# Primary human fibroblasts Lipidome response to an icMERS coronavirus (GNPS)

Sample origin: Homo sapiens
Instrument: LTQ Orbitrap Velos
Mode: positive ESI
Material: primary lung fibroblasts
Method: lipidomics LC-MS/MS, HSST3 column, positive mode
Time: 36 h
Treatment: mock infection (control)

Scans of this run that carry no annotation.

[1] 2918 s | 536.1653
strong (>30%): 149.045 281.051 299.062
medium (5-30%): 167.055 221.084 223.063 225.043 239.094 326.966 341.018 344.976 359.028 364.393 415.036 479.234
weak (<5%): 147.066 355.071

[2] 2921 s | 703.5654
strong (>30%): 184.012
medium (5-30%): 184.999 186.009 684.721 685.634

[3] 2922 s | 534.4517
strong (>30%): 516.571
medium (5-30%): 447.483 475.541 476.511 479.414 498.663 499.541 500.883 515.757 517.541
weak (<5%): 308.065 324.403 418.464 502.686

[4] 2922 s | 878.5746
strong (>30%): 184.073
medium (5-30%): 106.888 113.863 129.004 133.086 154.946 168.161 171.895 227.199 241.213 243.808 255.232 269.246 283.261 309.281 463.821 791.459 798.896
weak (<5%): 95.089 178.800 227.810 305.790 490.669 574.906

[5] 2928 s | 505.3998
strong (>30%): 487.593
medium (5-30%): 209.262 351.387 423.341 431.684 445.427 488.716
weak (<5%): 223.228 255.207 379.417 393.389 404.490 417.445 437.676 447.395 448.522 473.569 497.493 503.383

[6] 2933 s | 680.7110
strong (>30%): 184.073
medium (5-30%): 185.077 186.077 340.356 341.360

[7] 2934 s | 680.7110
strong (>30%): 340.369 341.371
medium (5-30%): 184.015
weak (<5%): 185.009

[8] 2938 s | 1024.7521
strong (>30%): 227.200 255.231 283.263
weak (<5%): 309.278

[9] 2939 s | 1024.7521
strong (>30%): 227.209 283.286
medium (5-30%): 255.234 1007.776
weak (<5%): 309.359 487.428

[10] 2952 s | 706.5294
strong (>30%): 184.073
medium (5-30%): 185.077 186.077

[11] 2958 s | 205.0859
strong (>30%): 135.147 149.086 187.126
medium (5-30%): 121.135 123.114 131.082 145.089 160.026 161.001 163.210 177.160
weak (<5%): 93.036 144.179

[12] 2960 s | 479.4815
strong (>30%): 109.076 123.056 125.104 151.093 165.138 193.155 443.479 461.494
medium (5-30%): 111.097 137.072 139.064 140.086 153.095 179.112 191.159 207.234 221.190 233.173 235.201 275.273 317.289 419.451 423.278 435.504 449.511 450.490 460.556 462.439

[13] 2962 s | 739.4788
strong (>30%): 184.062 680.580
medium (5-30%): 185.011 227.216 228.188 255.207 256.295 598.646 679.549 721.703
weak (<5%): 257.273 503.494 556.604 608.922 681.744 683.498

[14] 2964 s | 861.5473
strong (>30%): 601.643 676.817 776.617 843.597
medium (5-30%): 345.376 505.142 523.330 587.799 594.214 702.575 721.013 726.724 801.662 802.675 803.714 817.693 829.677 844.739
weak (<5%): 299.088 475.248 605.475 618.160 647.953 723.792 725.690 774.742 775.654 787.851

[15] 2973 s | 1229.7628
strong (>30%): 309.363 353.404 507.617 727.583 885.736 938.875 939.601 972.903 990.833 1019.750 1026.958 1086.915 1096.777 1121.579 1172.337 1195.331 1212.090 1213.072 1222.001
medium (5-30%): 457.444 768.708 841.481 913.066 925.747 941.643 1145.126 1153.066 1155.155

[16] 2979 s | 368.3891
strong (>30%): 284.357 350.397
medium (5-30%): 270.320 311.371 312.335 322.401 327.169 331.395 333.334 351.414 353.269
weak (<5%): 163.094 192.188 269.161 285.177 297.372 300.349 335.375

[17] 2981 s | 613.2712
strong (>30%): 239.235 596.210
medium (5-30%): 327.327 340.020
weak (<5%): 594.681

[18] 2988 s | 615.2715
strong (>30%): 598.330
medium (5-30%): 239.206 240.299 241.272 327.396 328.364 340.056 342.010 596.476 597.583
weak (<5%): 329.284 341.123 415.286

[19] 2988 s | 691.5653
strong (>30%): 184.073
medium (5-30%): 185.077 186.077

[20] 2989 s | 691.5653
strong (>30%): 184.054 184.998
medium (5-30%): 186.007 673.678
weak (<5%): 672.705

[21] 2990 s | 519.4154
strong (>30%): 501.491
medium (5-30%): 461.452 463.345 474.538 477.471 483.462 502.448
weak (<5%): 151.141 235.217 309.347 363.400 377.448 419.429 459.369 473.525 475.548 487.322 503.239

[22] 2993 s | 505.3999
strong (>30%): 487.497
medium (5-30%): 283.204 445.442 447.225 449.430 473.542 486.462 488.399
weak (<5%): 277.253 351.369 375.366 377.465 405.412 407.417 469.506 475.471

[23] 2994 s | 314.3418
strong (>30%): 296.339
weak (<5%): 297.232

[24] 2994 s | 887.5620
strong (>30%): 184.073 627.533
medium (5-30%): 139.050 227.200 233.068 289.250 298.993 309.279 317.065 341.301 342.252 342.312 345.277 553.495 571.505
weak (<5%): 121.100 131.006 135.116 158.131 166.044 416.831 537.174 589.539 601.510 652.910 664.950 670.909 881.291

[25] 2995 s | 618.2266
strong (>30%): 618.226
medium (5-30%): 109.102 309.277 520.581
weak (<5%): 119.961 123.116 166.179 267.224 283.264 303.760 600.540 600.567

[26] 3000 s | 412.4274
strong (>30%): 377.417 394.453 395.427
medium (5-30%): 167.187 301.092 342.327 359.251
weak (<5%): 123.107 191.163 295.314 310.312 353.432 376.418

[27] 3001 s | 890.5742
strong (>30%): 624.577 858.723
medium (5-30%): 267.165 623.730 872.815
weak (<5%): 818.840 830.838 873.917

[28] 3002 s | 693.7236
strong (>30%): 184.073
medium (5-30%): 185.077 186.078 354.373

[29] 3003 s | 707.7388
strong (>30%): 184.073
medium (5-30%): 185.077 186.077 187.081
weak (<5%): 125.000 309.279

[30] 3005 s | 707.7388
strong (>30%): 354.419 355.436
medium (5-30%): 184.083 652.625 679.349 690.632
weak (<5%): 691.658

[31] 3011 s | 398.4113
strong (>30%): 370.448 380.429
medium (5-30%): 127.096 299.215 338.263 363.408 368.440 371.446 381.357
weak (<5%): 128.139 199.127 272.212 300.297 324.330 342.419 352.430

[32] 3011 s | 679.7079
strong (>30%): 184.073 340.357
medium (5-30%): 185.077

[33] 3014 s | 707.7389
strong (>30%): 184.073 185.077
medium (5-30%): 186.077
weak (<5%): 125.000 187.081 651.415

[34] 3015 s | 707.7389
strong (>30%): 184.020 354.383
medium (5-30%): 185.002 186.007 651.526 652.557 689.659
weak (<5%): 355.294

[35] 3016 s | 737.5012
strong (>30%): 184.051 596.593
medium (5-30%): 185.059 255.232 311.360 552.635 595.665 661.524 678.651 679.551 718.105 719.679 720.669
weak (<5%): 227.253 597.444 677.710 681.595 718.744

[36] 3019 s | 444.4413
strong (>30%): 115.053
medium (5-30%): 97.074 113.111 125.152 127.077 133.064 141.099 191.116 379.457 426.525 427.473
weak (<5%): 123.082 155.186 192.163 337.410 388.386

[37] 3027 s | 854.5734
strong (>30%): 184.065 767.576
medium (5-30%): 795.725 836.854 837.834
weak (<5%): 184.833 283.335 588.734 591.621 669.754 768.617 794.788 796.739 808.733 810.775 836.222

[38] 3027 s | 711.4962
strong (>30%): 528.474 652.467
medium (5-30%): 146.982 184.073 529.476
weak (<5%): 488.482 580.639 653.473

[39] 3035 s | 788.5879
strong (>30%): 184.007 603.616
medium (5-30%): 601.692 602.635 605.596 647.715 729.517 730.648 732.535 770.197 770.848 771.720
weak (<5%): 184.949 728.655

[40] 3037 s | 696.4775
strong (>30%): 527.254 528.258 584.321
medium (5-30%): 184.073 185.076 186.078 281.247 309.278 311.295 363.173 364.176 404.205 419.233 420.238 460.269 472.194 480.238 481.244 496.266 510.247 536.299 537.306 567.318 583.316 592.361 593.366 640.380 648.424

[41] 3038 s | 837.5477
strong (>30%): 184.073
medium (5-30%): 146.982 185.077 207.998 227.200 228.204 547.471 569.456 652.541 654.370 654.615 693.456 752.512 778.609
weak (<5%): 106.888 373.898

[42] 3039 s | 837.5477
strong (>30%): 652.682 752.659
medium (5-30%): 651.705 706.718 778.850 805.689 819.682
weak (<5%): 227.266 653.664 701.588 777.772 820.591

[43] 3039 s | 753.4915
strong (>30%): 146.982 548.475 570.457 694.449
medium (5-30%): 184.073 569.454 693.444
weak (<5%): 147.985 547.473

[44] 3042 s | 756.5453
strong (>30%): 184.081
medium (5-30%): 185.043 186.043 697.607
weak (<5%): 696.702

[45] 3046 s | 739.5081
strong (>30%): 184.073
medium (5-30%): 155.010 185.077 211.036 739.519
weak (<5%): 556.441 608.670 624.392 680.441

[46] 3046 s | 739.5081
strong (>30%): 183.999 679.443 680.540
medium (5-30%): 184.963 265.294 598.560 603.622 608.788 624.651 641.456 681.697 721.465
weak (<5%): 303.354 419.322 457.377 475.419 555.580 556.600 597.669 623.581 683.574 707.621 722.768

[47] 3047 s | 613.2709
strong (>30%): 596.173
medium (5-30%): 239.223 327.310 340.083 355.091 356.121 357.113 358.105 594.621
weak (<5%): 269.258 557.435 580.142

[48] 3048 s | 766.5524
strong (>30%): 184.061 625.625 679.557 707.671 749.628
medium (5-30%): 583.598 706.571 708.772 748.742
weak (<5%): 373.390 461.457 474.681 543.572 608.631 623.495 705.705 747.985

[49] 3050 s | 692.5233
strong (>30%): 184.066
medium (5-30%): 227.234 255.271
weak (<5%): 184.779

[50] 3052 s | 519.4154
strong (>30%): 501.533
medium (5-30%): 461.539 463.362 473.456 502.720
weak (<5%): 151.069 262.289 263.309 281.162 351.369 443.381 459.501 475.505 484.797 487.499 500.452

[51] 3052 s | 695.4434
strong (>30%): 184.073 185.077 221.153 363.171 527.255
medium (5-30%): 186.077 193.158 307.109 403.203 419.234 459.265 471.192 479.233 480.242 499.259 535.296 536.306 583.317 591.359 647.421
weak (<5%): 137.096 255.231 309.279 418.225 495.266 509.244 555.324 639.378
